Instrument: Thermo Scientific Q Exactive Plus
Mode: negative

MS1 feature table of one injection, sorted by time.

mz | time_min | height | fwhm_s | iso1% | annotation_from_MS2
289.9493 | 0.64 | 2.0e6 | 5 | 27 |
272.9591 | 0.67 | 8.7e7 | 4 | 27 |
158.9786 | 0.67 | 6.8e7 | 5 | 2 |
386.9395 | 0.67 | 2.8e7 | 4 | - |
387.9407 | 0.67 | 1.2e7 | 4 | - |
388.9368 | 0.67 | 1.1e7 | 4 | 29 |
402.9170 | 0.67 | 1.0e7 | 3 | 30 |
500.9199 | 0.67 | 9.8e6 | 4 | - |
159.9794 | 0.67 | 7.8e6 | 5 | 13 |
502.9179 | 0.67 | 6.1e6 | 4 | 41 |
114.9886 | 0.67 | 6.0e6 | 4 | 2 |
501.9212 | 0.67 | 5.7e6 | 4 | - |
516.8975 | 0.67 | 5.6e6 | 3 | 42 |
130.9837 | 0.67 | 5.3e6 | 5 | 3 |
244.9642 | 0.67 | 3.3e6 | 5 | 25 |
472.9249 | 0.67 | 2.8e6 | 4 | - |
614.9001 | 0.67 | 2.1e6 | 4 | - |
473.9260 | 0.67 | 1.9e6 | 4 | - |
616.8987 | 0.67 | 1.8e6 | 4 | 64 |
474.9227 | 0.67 | 1.7e6 | 4 | 35 |
615.9011 | 0.67 | 1.7e6 | 4 | - |
276.9541 | 0.67 | 1.7e6 | 5 | - |
730.8798 | 0.67 | 1.6e6 | 4 | 54 |
586.9055 | 0.67 | 1.3e6 | 4 | - |
630.8779 | 0.67 | 1.3e6 | 3 | - |
588.9039 | 0.67 | 1.1e6 | 4 | 57 |
729.8817 | 0.67 | 1.1e6 | 3 | - |
587.9066 | 0.67 | 1.1e6 | 4 | - |
532.8751 | 0.67 | 1.1e6 | 3 | - |
288.9367 | 0.68 | 1.1e7 | 4 | 14 |
174.9562 | 0.68 | 9.4e6 | 4 | 2 |
418.8949 | 0.68 | 9.9e5 | 2 | - |
259.0788 | 0.69 | 9.6e6 | 2 | - |
375.1263 | 0.69 | 9.0e6 | 2 | - |
307.1512 | 0.71 | 7.8e7 | 3 | 13 | C12H23N2O7-
145.0982 | 0.71 | 9.4e6 | 3 | 6 |
469.2040 | 0.71 | 7.4e6 | 2 | 20 | C18H33N2O12-
161.0932 | 0.71 | 1.4e6 | 3 | - |
154.0623 | 0.72 | 6.4e6 | 4 | - |
226.9662 | 0.72 | 4.8e6 | 3 | - |
391.1128 | 0.72 | 4.3e6 | 2 | 16 |
222.0498 | 0.72 | 2.5e6 | 2 | - |
164.9476 | 0.72 | 1.7e6 | 2 | - |
229.0597 | 0.72 | 1.6e6 | 3 | - |
112.9856 | 0.73 | 5.4e7 | 3 | 2 |
264.9346 | 0.73 | 1.2e7 | 3 | - |
280.9085 | 0.73 | 1.0e7 | 2 | - |
348.8960 | 0.73 | 9.5e6 | 3 | - |
248.9607 | 0.73 | 7.8e6 | 3 | - |
332.9222 | 0.73 | 7.4e6 | 3 | - |
180.9732 | 0.73 | 6.8e6 | 3 | - |
196.9471 | 0.73 | 6.1e6 | 2 | - |
130.9577 | 0.73 | 1.9e6 | 2 | - |
173.1045 | 0.73 | 1.1e6 | 4 | - |
128.9596 | 0.75 | 2.7e7 | 3 | - |
145.0619 | 0.76 | 1.6e7 | 2 | - | C5H10N2O3 [M-H]-
131.0463 | 0.76 | 4.7e6 | 2 | - |
222.0985 | 0.76 | 2.7e6 | 3 | - |
102.9568 | 0.76 | 2.4e6 | 4 | - |
118.9308 | 0.76 | 1.2e6 | 7 | - |
132.0302 | 0.77 | 1.0e8 | 3 | 4 | C4H7NO4 [M-H]-
124.0074 | 0.77 | 5.2e7 | 2 | 2 |
174.0885 | 0.77 | 2.4e7 | 2 | 5 |
131.0826 | 0.77 | 1.7e7 | 2 | 5 |
118.0510 | 0.77 | 7.5e6 | 4 | - |
92.9280 | 0.77 | 6.0e6 | 3 | - |
210.0653 | 0.77 | 5.0e6 | 2 | - |
94.9251 | 0.77 | 3.6e6 | 2 | - |
181.9662 | 0.77 | 3.3e6 | 2 | - |
189.0518 | 0.77 | 3.0e6 | 3 | - |
110.8989 | 0.77 | 2.7e6 | 3 | - |
197.9401 | 0.77 | 2.3e6 | 2 | - |
212.0625 | 0.77 | 1.8e6 | 2 | - |
301.0655 | 0.77 | 1.8e6 | 2 | - |
241.9606 | 0.77 | 1.5e6 | 3 | - |
317.0391 | 0.77 | 1.3e6 | 2 | - |
232.0471 | 0.77 | 1.2e6 | 2 | - |
183.9631 | 0.77 | 1.2e6 | 2 | - |
221.9754 | 0.77 | 1.2e6 | 3 | - |
248.0211 | 0.77 | 1.1e6 | 2 | - |
215.0329 | 0.78 | 2.5e8 | 3 | 6 |
146.0459 | 0.78 | 1.2e8 | 3 | 5 | C5H8NO4-
124.9914 | 0.78 | 1.1e8 | 4 | 2 |
102.0560 | 0.78 | 8.4e6 | 3 | - |
155.0021 | 0.78 | 7.3e6 | 3 | - | C3H7O5S-
110.9852 | 0.78 | 6.0e6 | 4 | - |
377.0858 | 0.78 | 5.4e6 | 4 | 14 |
204.0046 | 0.78 | 4.7e6 | 3 | - |
291.0488 | 0.78 | 4.5e6 | 2 | - | C7H16O10P-
286.0603 | 0.78 | 4.0e6 | 3 | - |
171.0413 | 0.78 | 3.8e6 | 3 | - |
219.9785 | 0.78 | 3.0e6 | 3 | - |
326.1095 | 0.78 | 2.9e6 | 4 | - |
305.0551 | 0.78 | 2.9e6 | 2 | - |
257.0549 | 0.78 | 2.8e6 | 2 | - |
298.1144 | 0.78 | 2.6e6 | 4 | - |
182.9501 | 0.78 | 1.8e6 | 2 | - |
259.0130 | 0.78 | 1.6e6 | 4 | - |
217.0477 | 0.78 | 1.5e6 | 2 | - |
175.0725 | 0.78 | 1.4e6 | 3 | - |
275.0542 | 0.78 | 1.3e6 | 4 | - |
206.0016 | 0.78 | 1.2e6 | 3 | - |
355.0884 | 0.78 | 1.1e6 | 6 | - |
106.9808 | 0.78 | 1.1e6 | 3 | - |
260.0889 | 0.78 | 1.0e6 | 4 | - |
268.0863 | 0.78 | 1.0e6 | 2 | - |
167.0132 | 0.78 | 9.9e5 | 4 | - |
253.0568 | 0.78 | 9.7e5 | 4 | - |
165.0405 | 0.80 | 6.5e7 | 3 | 5 | C5H9O6-
193.0355 | 0.80 | 3.0e7 | 4 | 7 | C6H9O7-
225.0618 | 0.80 | 2.0e7 | 4 | 8 |
195.0511 | 0.80 | 1.3e7 | 4 | 7 |
170.9970 | 0.80 | 5.2e6 | 2 | - |
245.0435 | 0.80 | 5.0e6 | 3 | - |
113.0244 | 0.80 | 3.0e6 | 5 | - |
94.9808 | 0.80 | 2.9e6 | 3 | - |
233.0780 | 0.80 | 1.6e6 | 4 | - |
143.0350 | 0.80 | 1.6e6 | 4 | - |
247.0405 | 0.80 | 1.5e6 | 3 | - |
88.9880 | 0.80 | 1.2e6 | 4 | - |
190.0723 | 0.80 | 1.2e6 | 5 | - |
239.0776 | 0.80 | 1.2e6 | 3 | - |
347.0753 | 0.80 | 1.1e6 | 5 | 28 |
87.0085 | 0.80 | 1.1e6 | 2 | - |
319.0342 | 0.80 | 1.0e6 | 3 | - |
345.1051 | 0.80 | 9.8e5 | 4 | - |
256.0595 | 0.81 | 8.6e7 | 3 | 8 |
139.0071 | 0.81 | 2.8e7 | 3 | 3 |
308.0989 | 0.81 | 2.0e7 | 3 | 12 | C11H18NO9-
135.0300 | 0.81 | 1.5e7 | 2 | 4 | C4H7O5-
351.0571 | 0.81 | 1.2e7 | 3 | 12 | C12H15O12-
346.0816 | 0.81 | 4.8e6 | 3 | - |
185.0223 | 0.81 | 4.6e6 | 3 | - |
418.1124 | 0.81 | 4.5e6 | 4 | 16 |
386.1306 | 0.81 | 3.7e6 | 3 | - |
356.1201 | 0.81 | 3.7e6 | 2 | - |
367.1359 | 0.81 | 3.0e6 | 3 | - |
360.0973 | 0.81 | 2.5e6 | 2 | - |
242.0520 | 0.81 | 2.5e6 | 2 | - |
387.1148 | 0.81 | 1.9e6 | 5 | - |
159.0776 | 0.81 | 1.7e6 | 3 | - |
339.1411 | 0.81 | 1.6e6 | 4 | - |
414.1256 | 0.81 | 1.6e6 | 2 | - |
187.0194 | 0.81 | 1.4e6 | 3 | - |
325.1253 | 0.81 | 1.2e6 | 5 | - |
131.0350 | 0.81 | 1.2e6 | 7 | - |
462.0925 | 0.81 | 1.2e6 | 3 | - |
967.3169 | 0.81 | 1.1e6 | 3 | - |
341.1090 | 0.81 | 1.0e6 | 5 | - |
539.1385 | 0.81 | 1.0e6 | 6 | - |
549.1674 | 0.81 | 1.0e6 | 4 | - |
179.0562 | 0.82 | 3.8e7 | 7 | 6 |
191.0562 | 0.82 | 2.4e7 | 2 | 7 | C7H11O6-
283.0784 | 0.82 | 2.3e7 | 2 | - |
266.0883 | 0.82 | 1.4e7 | 3 | 10 | C9H16NO8-
310.1145 | 0.82 | 1.1e7 | 3 | - | C11H20NO9-
209.0668 | 0.82 | 9.4e6 | 4 | 6 |
220.0828 | 0.82 | 5.7e6 | 3 | - | C8H14NO6-
207.0511 | 0.82 | 4.5e6 | 4 | - |
428.1411 | 0.82 | 3.7e6 | 3 | 16 |
236.0777 | 0.82 | 3.4e6 | 3 | - |
369.1040 | 0.82 | 3.1e6 | 4 | 18 |
261.0730 | 0.82 | 2.7e6 | 4 | - |
237.0617 | 0.82 | 2.6e6 | 5 | - |
400.1461 | 0.82 | 2.5e6 | 3 | - |
300.0396 | 0.82 | 2.3e6 | 4 | - |
371.1197 | 0.82 | 2.2e6 | 2 | - |
353.1204 | 0.82 | 2.2e6 | 2 | - |
327.0935 | 0.82 | 1.2e6 | 5 | - |
332.0754 | 0.82 | 1.1e6 | 4 | - |
317.0645 | 0.82 | 1.1e6 | 5 | - |
318.0501 | 0.82 | 1.0e6 | 4 | - |
349.1619 | 0.82 | 9.5e5 | 2 | - |
252.0732 | 0.82 | 9.4e5 | 4 | - |
149.0456 | 0.83 | 2.3e7 | 4 | 5 |
333.0957 | 0.83 | 7.7e6 | 2 | 11 | C10H22O10P-
119.0350 | 0.83 | 5.3e6 | 7 | - |
177.0406 | 0.83 | 5.2e6 | 5 | 6 |
105.0193 | 0.83 | 3.1e6 | 5 | - |
236.0236 | 0.83 | 3.0e6 | 2 | - |
235.0460 | 0.83 | 2.7e6 | 4 | - |
161.0092 | 0.83 | 2.0e6 | 2 | - |
163.0249 | 0.83 | 2.0e6 | 3 | - |
176.0566 | 0.83 | 1.9e6 | 6 | - |
223.0460 | 0.83 | 1.8e6 | 4 | - |
275.0887 | 0.83 | 1.7e6 | 3 | - |
423.1623 | 0.83 | 1.4e6 | 3 | - |
458.0610 | 0.83 | 1.1e6 | 4 | - |
133.0143 | 0.85 | 7.5e7 | 3 | - |
191.0198 | 0.85 | 5.6e7 | 3 | 6 | Citric acid, C6H8O7 [M-H]-
147.0300 | 0.85 | 2.8e7 | 3 | - |
202.0722 | 0.85 | 2.7e7 | 3 | 7 | C8H12NO5-
174.0409 | 0.85 | 1.8e7 | 3 | 6 |
111.0200 | 0.85 | 1.7e7 | 4 | 4 |
151.0262 | 0.85 | 1.3e7 | 2 | 5 |
290.0883 | 0.85 | 1.1e7 | 5 | 12 | C11H16NO8-
115.0036 | 0.85 | 4.9e6 | 3 | - |
161.0456 | 0.85 | 4.5e6 | 11 | 5 |
129.0194 | 0.85 | 4.1e6 | 3 | - |
180.0667 | 0.85 | 4.1e6 | 2 | - |
353.0727 | 0.85 | 3.9e6 | 3 | - |
203.0676 | 0.85 | 3.8e6 | 6 | - |
243.0623 | 0.85 | 3.2e6 | 3 | - |
445.1564 | 0.85 | 2.7e6 | 2 | - | C16H29O14-
111.0088 | 0.85 | 2.6e6 | 2 | - |
101.0244 | 0.85 | 2.4e6 | 8 | - |
483.1357 | 0.85 | 2.3e6 | 3 | 17 |
205.0355 | 0.85 | 2.3e6 | 2 | - |
203.0199 | 0.85 | 2.2e6 | 3 | - |
258.0445 | 0.85 | 2.1e6 | 3 | - |
260.0778 | 0.85 | 1.8e6 | 2 | - |
292.1040 | 0.85 | 1.8e6 | 2 | - |
251.0781 | 0.85 | 1.8e6 | 3 | - |
267.0729 | 0.85 | 1.8e6 | 5 | - |
257.0781 | 0.85 | 1.7e6 | 2 | - |
204.0878 | 0.85 | 1.7e6 | 3 | - |
172.0617 | 0.85 | 1.5e6 | 4 | - |
148.0439 | 0.85 | 1.5e6 | 2 | - |
245.1144 | 0.85 | 1.5e6 | 2 | - |
231.0624 | 0.85 | 1.5e6 | 2 | - |
321.0830 | 0.85 | 1.4e6 | 3 | - |
303.0835 | 0.85 | 1.3e6 | 2 | - |
215.1039 | 0.85 | 1.3e6 | 2 | - |
187.0363 | 0.85 | 1.2e6 | 5 | - |
160.0616 | 0.85 | 1.2e6 | 5 | - |
378.1044 | 0.85 | 1.2e6 | 4 | - |
116.0717 | 0.85 | 1.1e6 | 3 | - |
435.1275 | 0.85 | 1.1e6 | 3 | - |
273.0730 | 0.85 | 1.1e6 | 2 | - |
243.0987 | 0.85 | 1.1e6 | 2 | - |
216.0514 | 0.85 | 1.1e6 | 2 | - |
229.0830 | 0.85 | 1.0e6 | 3 | - |
382.1358 | 0.85 | 9.8e5 | 5 | - |
234.0620 | 0.85 | 9.7e5 | 3 | - |
188.0566 | 0.86 | 1.8e7 | 3 | - | N-acetyl-dl-glutamic acid, C7H11NO5 [M-H]-
103.0037 | 0.86 | 6.4e6 | 3 | - |
145.0143 | 0.86 | 4.7e6 | 3 | - |
159.0664 | 0.86 | 3.2e6 | 5 | - |
182.0461 | 0.86 | 2.3e6 | 4 | - |
186.0409 | 0.86 | 2.0e6 | 3 | - |
189.0407 | 0.86 | 1.8e6 | 5 | - |
218.0671 | 0.86 | 1.6e6 | 6 | - |
173.0093 | 0.86 | 1.6e6 | 5 | - |
222.0405 | 0.86 | 1.2e6 | 3 | - |
89.0244 | 0.87 | 8.5e6 | 7 | 5 |
175.0249 | 0.88 | 8.7e6 | 5 | 6 |
87.0087 | 0.88 | 4.0e6 | 5 | 3 |
157.0143 | 0.88 | 1.3e6 | 5 | - |
269.0880 | 0.88 | 1.3e6 | 3 | - | C9H17O9-
133.0507 | 0.90 | 1.5e7 | 4 | 5 |
147.0299 | 0.91 | 2.2e7 | 4 | 5 |
117.0145 | 0.91 | 1.3e6 | 3 | - |
338.1095 | 0.92 | 2.4e6 | 6 | 11 | C12H20NO10-
130.0874 | 0.92 | 1.1e6 | 8 | - |
117.0193 | 0.94 | 2.4e8 | 5 | 5 |
273.0020 | 0.94 | 7.2e6 | 6 | 9 |
257.0281 | 0.94 | 6.7e6 | 6 | 9 | C8H10NaO8-
99.0088 | 0.94 | 4.8e6 | 5 | 4 | C4H3O3-
117.0156 | 0.96 | 1.7e6 | 6 | - |
117.0152 | 0.96 | 1.4e6 | 4 | - |
133.0142 | 1.23 | 5.9e6 | 5 | 4 |
175.0612 | 1.25 | 1.7e6 | 4 | 7 |
191.0198 | 1.27 | 5.3e7 | 2 | 7 | Citric acid, C6H8O7 [M-H]-
147.0299 | 1.27 | 4.5e7 | 2 | 5 |
151.0262 | 1.27 | 3.7e7 | 2 | 5 |
89.0244 | 1.27 | 3.0e7 | 3 | 3 |
202.0722 | 1.27 | 2.8e7 | 2 | 7 |
174.0409 | 1.27 | 1.9e7 | 2 | 6 |
135.0313 | 1.27 | 1.3e7 | 2 | 4 |
163.0613 | 1.27 | 1.2e7 | 2 | 6 | C6H11O5-
111.0200 | 1.27 | 9.7e6 | 3 | 4 |
290.0883 | 1.27 | 9.2e6 | 2 | 13 | C11H16NO8-
129.0194 | 1.27 | 7.5e6 | 2 | 5 |
128.0354 | 1.27 | 6.4e6 | 3 | 5 |
155.0099 | 1.27 | 5.2e6 | 3 | 5 | C5H3N2O4-
148.0439 | 1.27 | 4.7e6 | 3 | - |
161.0456 | 1.27 | 4.0e6 | 3 | 7 |
243.0624 | 1.27 | 3.3e6 | 3 | 10 |
167.0211 | 1.27 | 3.2e6 | 2 | - | Uric acid, C5H4N4O3 [M-H]-
145.0143 | 1.27 | 3.1e6 | 3 | 4 |
111.0088 | 1.27 | 3.0e6 | 2 | - |
103.0037 | 1.27 | 2.8e6 | 3 | - |
122.0248 | 1.27 | 2.7e6 | 2 | 7 |
203.0199 | 1.27 | 2.7e6 | 2 | - |
186.0409 | 1.27 | 2.5e6 | 2 | - | C7H8NO5-
333.0952 | 1.27 | 2.0e6 | 3 | 13 | C10H22O10P-
204.0878 | 1.27 | 1.6e6 | 2 | - |
353.0728 | 1.27 | 1.5e6 | 3 | 14 | C12H17O12-
445.1564 | 1.27 | 1.5e6 | 4 | 13 | C16H29O14-
101.0244 | 1.27 | 1.5e6 | 4 | - |
203.0677 | 1.27 | 1.4e6 | 3 | 9 |
231.0624 | 1.27 | 1.3e6 | 2 | - |
172.0617 | 1.27 | 1.3e6 | 2 | - |
354.1056 | 1.27 | 1.2e6 | 2 | - |
173.0092 | 1.27 | 1.2e6 | 2 | - |
87.0087 | 1.27 | 1.0e6 | 3 | - |
138.0197 | 1.27 | 1.0e6 | 2 | - |
133.0507 | 1.28 | 2.8e7 | 3 | 5 |
89.0244 | 1.28 | 1.6e7 | 2 | 5 |
160.0439 | 1.28 | 2.3e6 | 3 | - |
177.0406 | 1.28 | 2.2e6 | 3 | 7 | C6H9O6-
260.0777 | 1.28 | 1.7e6 | 3 | - | C10H14NO7-
289.0679 | 1.28 | 1.3e6 | 3 | - |
160.0616 | 1.28 | 1.3e6 | 3 | - |
215.1039 | 1.28 | 1.3e6 | 3 | 10 |
243.0987 | 1.28 | 1.2e6 | 4 | 9 |
188.0565 | 1.32 | 3.2e7 | 5 | 8 |
159.0663 | 1.32 | 6.0e6 | 2 | - | C7H11O4-
173.0820 | 1.32 | 1.4e6 | 5 | 7 |
205.0354 | 1.33 | 1.4e6 | 4 | 8 | C7H9O7-
180.0666 | 1.36 | 2.0e7 | 4 | 10 |
159.0662 | 1.36 | 1.2e7 | 4 | 7 | C7H11O4-
250.0582 | 1.36 | 1.1e6 | 4 | 9 | C9H8N5O4-
257.0780 | 1.38 | 2.8e6 | 5 | 10 | C10H13N2O6-
189.0405 | 1.38 | 1.7e6 | 5 | 7 |
205.0717 | 1.38 | 1.3e6 | 5 | 10 | C8H13O6-
115.0037 | 1.42 | 1.7e6 | 4 | - |
175.0248 | 1.44 | 1.1e7 | 5 | 6 |
157.0142 | 1.44 | 2.1e6 | 5 | 8 |
147.0299 | 1.46 | 1.8e7 | 5 | 5 |
292.1038 | 1.46 | 1.8e6 | 4 | 13 | C11H18NO8-
257.0280 | 1.46 | 1.6e6 | 9 | 10 |
117.0192 | 1.47 | 2.9e8 | 6 | 5 |
99.0087 | 1.47 | 5.7e6 | 6 | 4 |
400.1108 | 1.47 | 1.3e6 | 4 | 12 |
345.0938 | 1.49 | 9.6e5 | 5 | 11 | C13H17N2O9-
218.0670 | 1.50 | 1.2e6 | 5 | 9 |
222.0408 | 1.50 | 1.1e6 | 6 | 10 |
103.0400 | 1.54 | 2.0e6 | 6 | 4 |
231.0987 | 1.55 | 1.7e6 | 4 | 10 |
245.1143 | 1.57 | 1.5e6 | 5 | 11 | C10H17N2O5-
161.0456 | 1.58 | 1.7e6 | 4 | - | C6H9O5-
147.0663 | 1.59 | 1.1e6 | 7 | 6 | C6H11O4-
130.0873 | 1.60 | 3.9e6 | 6 | 6 |
133.0506 | 1.61 | 3.9e6 | 5 | 5 |
258.0442 | 1.61 | 2.3e6 | 6 | 11 | C10H12NO5S-
161.0456 | 1.62 | 2.8e6 | 4 | 6 | C6H9O5-
266.0896 | 1.64 | 1.4e6 | 6 | 10 |
125.0357 | 1.65 | 2.2e6 | 7 | 5 |
89.0245 | 1.71 | 1.0e6 | 4 | - |
251.0786 | 1.72 | 3.2e6 | 6 | 11 |
180.0529 | 1.72 | 1.3e6 | 6 | 6 |
182.0461 | 1.73 | 1.5e6 | 8 | 8 |
89.0244 | 1.75 | 9.9e5 | 3 | - |
89.0245 | 1.84 | 9.6e5 | 16 | - |
117.0557 | 2.04 | 9.7e5 | 3 | - |
147.0664 | 2.10 | 1.4e6 | 5 | 7 |
117.0557 | 2.13 | 1.5e6 | 5 | - |
89.0245 | 2.16 | 9.4e5 | 6 | - |
117.0557 | 2.19 | 2.8e6 | 2 | 6 |
131.0350 | 2.19 | 1.9e6 | 5 | - |
89.0244 | 2.29 | 9.8e5 | 16 | - |
165.0418 | 2.36 | 1.2e6 | 9 | - |
164.0719 | 2.36 | 1.1e6 | 3 | - |
165.0418 | 2.41 | 1.5e6 | 4 | 6 |
164.0718 | 2.43 | 2.8e6 | 4 | - |
115.0400 | 2.47 | 2.7e6 | 9 | 5 |
164.0718 | 2.50 | 4.3e6 | 5 | - |
89.0244 | 2.51 | 9.6e5 | 6 | - |
287.0885 | 2.62 | 2.6e6 | 9 | 12 | C11H15N2O7-
241.0831 | 2.62 | 1.4e6 | 9 | 11 |
304.0787 | 2.63 | 1.7e6 | 10 | 11 |
164.0717 | 2.68 | 1.5e7 | 10 | 10 | C9H10NO2-
161.0456 | 2.89 | 1.4e6 | 6 | 7 |
202.0722 | 2.98 | 6.5e6 | 10 | 9 | C8H12NO5-
131.0349 | 3.08 | 1.8e6 | 7 | 5 |
187.1089 | 3.21 | 1.5e6 | 8 | 8 |
89.0244 | 3.23 | 9.4e5 | 10 | - |
245.1144 | 3.33 | 1.0e6 | 7 | 11 | C10H17N2O5-
218.1034 | 3.40 | 4.2e6 | 9 | 10 | pantothenic acid, C9H17NO5 [M-H]-
206.0460 | 3.89 | 4.2e6 | 5 | 11 |
117.0557 | 3.93 | 1.3e6 | 6 | - |
277.1195 | 3.93 | 9.9e5 | 6 | 14 |
117.0557 | 3.97 | 1.5e6 | 5 | - |
117.0557 | 4.06 | 1.9e6 | 4 | - |
123.0451 | 4.07 | 1.3e6 | 5 | 7 |
117.0557 | 4.14 | 5.6e6 | 4 | 6 |
149.0278 | 4.18 | 1.2e6 | 4 | - | C5H9O3S-
145.0506 | 4.18 | 1.0e6 | 2 | 6 |
149.0278 | 4.22 | 1.7e6 | 3 | 5 | C5H9O3S-
230.9969 | 4.28 | 1.3e6 | 4 | 9 | C8H7O6S-
161.0820 | 4.38 | 1.9e6 | 3 | 8 |
183.0299 | 4.51 | 1.0e6 | 4 | 10 |
203.0826 | 4.53 | 1.3e7 | 4 | 12 |
251.1136 | 4.54 | 1.7e6 | 3 | 9 |
227.1402 | 4.56 | 2.6e6 | 11 | 12 |
181.0506 | 4.57 | 5.6e6 | 4 | 10 |
216.0877 | 4.83 | 1.2e7 | 4 | 10 |
209.0932 | 4.91 | 3.2e6 | 4 | 11 |
137.0608 | 4.91 | 1.6e6 | 4 | 8 |
181.0507 | 4.92 | 1.7e6 | 4 | 9 |
129.0557 | 4.97 | 1.1e7 | 4 | 7 |
175.0612 | 5.06 | 1.0e7 | 4 | 8 | 2-Isopropylmalic acid, C7H12O5 [M-H]-
879.3135 | 5.06 | 1.0e6 | 3 | 37 |
223.0614 | 5.09 | 1.2e6 | 4 | 11 |
137.0244 | 5.10 | 3.0e6 | 4 | 8 | C7H5O3-
93.0346 | 5.13 | 9.9e5 | 4 | 5 |
295.1399 | 5.13 | 1.8e6 | 3 | 13 |
161.0820 | 5.27 | 1.8e6 | 3 | 7 |
129.0557 | 5.31 | 3.6e6 | 6 | - |
